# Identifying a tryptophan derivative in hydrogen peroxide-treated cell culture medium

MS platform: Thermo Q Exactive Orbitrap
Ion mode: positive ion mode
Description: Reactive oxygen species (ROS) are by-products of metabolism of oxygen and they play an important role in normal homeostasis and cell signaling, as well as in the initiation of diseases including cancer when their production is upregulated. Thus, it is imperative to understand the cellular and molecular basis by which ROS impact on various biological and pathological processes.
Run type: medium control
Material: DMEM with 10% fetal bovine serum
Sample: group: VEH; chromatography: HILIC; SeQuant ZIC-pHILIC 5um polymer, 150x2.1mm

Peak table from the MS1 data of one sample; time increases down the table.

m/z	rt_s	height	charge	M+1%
99.0669	69	6.2e4	-	-
195.0871	69	5.5e4	-	-
102.0666	69	5.5e4	-	-
148.0868	69	5.5e4	-	-
164.0929	69	5.2e4	-	-
131.0815	69	5.0e4	-	-
150.1024	69	4.5e4	-	-
178.1084	69	4.5e4	-	-
144.0767	69	4.3e4	-	-
116.0821	69	4.3e4	-	-
182.0921	69	4.2e4	-	-
141.0657	69	4.1e4	-	-
164.0814	69	4.1e4	-	-
115.0505	69	4.0e4	-	-
85.0402	69	3.5e4	-	-
135.0665	69	3.2e4	-	-
202.1079	69	3.1e4	-	-
127.0503	69	2.7e4	-	-
235.9122	72	5.0e4	-	-
221.1166	73	7.2e4	-	-
212.1497	75	3.9e4	-	-
114.0664	77	3.0e5	-	-
113.0712	77	2.8e5	-	-
117.0660	77	2.7e5	-	-
126.0662	77	2.4e5	-	-
128.0818	77	2.3e5	-	-
151.0976	77	2.1e5	-	-
156.0765	77	2.1e5	-	-
136.0868	77	2.0e5	-	-
152.0815	77	1.8e5	-	-
154.0971	77	1.7e5	-	-
179.0924	77	1.7e5	-	-
138.0661	77	1.5e5	-	-
100.0510	77	1.5e5	-	-
167.0924	77	1.5e5	-	-
127.0866	77	1.3e5	-	-
170.0921	77	1.2e5	-	-
141.0769	77	1.2e5	-	-
153.0767	77	1.1e5	-	-
123.0667	77	1.1e5	-	-
87.0559	77	1.1e5	-	-
149.0819	77	1.0e5	-	-
145.0970	77	1.0e5	-	-
166.0972	77	1.0e5	-	-
163.0976	77	1.0e5	-	-
115.0868	77	9.9e4	-	-
193.1079	77	9.8e4	-	-
165.0767	77	8.8e4	-	-
139.0977	77	8.6e4	-	-
144.0767	77	8.5e4	-	-
181.1079	77	8.3e4	-	-
102.0666	77	7.9e4	-	-
195.0871	77	7.4e4	-	-
164.0929	77	6.9e4	-	-
142.0610	77	6.6e4	-	-
142.0974	77	6.5e4	-	-
131.0814	77	5.8e4	-	-
175.0974	77	5.2e4	-	-
176.0923	77	4.9e4	-	-
158.0920	77	4.8e4	-	-
116.0820	77	4.8e4	-	-
96.0561	77	4.6e4	-	-
168.1128	77	4.5e4	-	-
150.1022	77	4.3e4	-	-
141.0656	77	4.2e4	-	-
168.0765	77	3.9e4	-	-
115.0505	77	3.8e4	-	-
99.0922	77	3.8e4	-	-
164.0814	77	3.6e4	-	-
184.1076	77	3.5e4	-	-
207.1234	77	3.5e4	-	-
177.1129	77	3.3e4	-	-
101.0350	77	2.8e4	-	-
204.1234	77	2.6e4	-	-
85.0766	85	1.2e5	-	-
400.8864	88	4.6e4	-	-
186.1233	89	2.7e4	-	-
136.0869	92	1.4e5	-	-
138.0662	92	1.3e5	-	-
123.0667	92	1.0e5	-	-
179.0925	92	9.5e4	-	-
163.0976	92	7.4e4	-	-
193.1078	92	5.9e4	-	-
181.1080	92	5.6e4	-	-
108.0560	92	4.7e4	-	-
164.0929	92	4.3e4	-	-
96.0561	92	4.3e4	-	-
138.1025	92	4.3e4	-	-
191.0919	92	4.0e4	-	-
178.1084	92	3.9e4	-	-
165.1132	92	3.5e4	-	-
164.0817	92	3.5e4	-	-
175.0976	92	3.2e4	-	-
152.0816	94	1.3e5	-	-
86.0606	94	1.3e5	-	-
155.0925	94	1.1e5	-	-
87.0559	94	7.3e4	-	-
85.0403	94	4.2e4	-	-
212.0393	94	4.0e4	-	-
182.0921	94	3.6e4	-	-
100.0398	94	3.1e4	-	-
74.0856	94	2.7e4	-	-
117.0661	95	3.5e5	-	-
99.0557	95	3.5e5	-	-
114.0665	95	3.4e5	-	-
113.0712	95	2.5e5	-	-
126.0663	95	2.5e5	-	-
128.0819	95	2.1e5	-	-
156.0766	95	1.9e5	-	-
151.0976	95	1.6e5	-	-
100.0510	95	1.5e5	-	-
154.0973	95	1.4e5	-	-
127.0867	95	1.4e5	-	-
141.0770	95	1.3e5	-	-
167.0926	95	1.2e5	-	-
153.0769	95	1.1e5	-	-
170.0922	95	1.1e5	-	-
115.0869	95	1.0e5	-	-
144.0767	95	9.9e4	-	-
131.0816	95	9.0e4	-	-
129.0659	95	8.9e4	-	-
139.0978	95	8.7e4	-	-
145.0970	95	8.4e4	-	-
142.0610	95	8.2e4	-	-
102.0666	95	8.1e4	-	-
142.0974	95	8.1e4	-	-
116.0821	95	7.2e4	-	-
195.0873	95	6.9e4	-	-
158.0923	95	6.1e4	-	-
169.1081	95	6.1e4	-	-
99.0670	95	5.6e4	-	-
133.0614	95	5.2e4	-	-
115.0505	95	4.6e4	-	-
168.0765	95	4.2e4	-	-
126.1027	95	4.1e4	-	-
141.0658	95	3.9e4	-	-
184.1077	95	3.5e4	-	-
127.0503	95	3.4e4	-	-
139.0614	95	3.2e4	-	-
206.1031	95	2.9e4	-	-
78.9563	98	3.1e4	-	-
212.0323	98	2.6e4	-	-
396.9151	104	2.6e4	-	-
144.9274	105	8.4e4	-	-
322.9090	105	3.1e4	-	-
162.9841	113	4.9e4	-	-
140.0817	114	2.8e5	-	-
84.0562	114	2.3e5	-	-
137.0821	114	1.3e5	-	-
87.0559	114	1.3e5	-	-
117.0661	114	1.1e5	-	-
75.0559	114	1.1e5	-	-
114.0664	114	9.8e4	-	-
128.0819	114	9.2e4	-	-
103.0870	114	8.1e4	-	-
89.0715	114	7.7e4	-	-
102.0666	114	6.4e4	-	-
156.0765	114	4.6e4	-	-
179.0922	114	4.5e4	-	-
151.0978	114	4.3e4	-	-
170.0921	114	4.0e4	-	-
155.0924	114	4.0e4	-	-
116.0821	114	3.9e4	-	-
145.0971	114	3.7e4	-	-
131.0816	114	3.6e4	-	-
141.0770	114	3.5e4	-	-
256.0581	116	4.2e4	-	-
212.1497	117	3.9e4	-	-
74.1084	117	2.7e4	-	-
164.0666	119	1.0e5	-	-
145.9853	119	6.0e4	-	-
139.0178	123	1.5e5	-	-
212.0382	123	4.4e4	-	-
74.0855	123	2.8e4	-	-
137.0821	127	1.8e5	-	-
151.0977	127	7.3e4	-	-
154.0972	127	5.8e4	-	-
123.0667	127	5.6e4	-	-
156.0766	127	5.6e4	-	-
179.0923	127	4.8e4	-	-
141.0770	127	4.5e4	-	-
193.1078	127	3.7e4	-	-
145.0970	127	3.3e4	-	-
153.0767	127	3.2e4	-	-
150.1122	130	3.0e4	-	-
221.1166	131	7.3e4	-	-
194.1534	131	4.3e4	-	-
123.0405	133	9.6e4	-	-
130.9665	134	4.3e4	-	-
74.1087	134	2.8e4	-	-
193.0943	139	7.4e4	-	-
277.1789	139	4.0e4	-	-
212.1489	139	2.8e4	-	-
74.0855	139	2.7e4	-	-
261.1201	141	3.4e4	-	-
164.9811	141	2.9e4	-	-
250.0502	142	1.0e5	-	-
190.1069	142	5.7e4	-	-
172.1158	144	5.8e4	-	-
214.0904	146	3.2e5	-	-
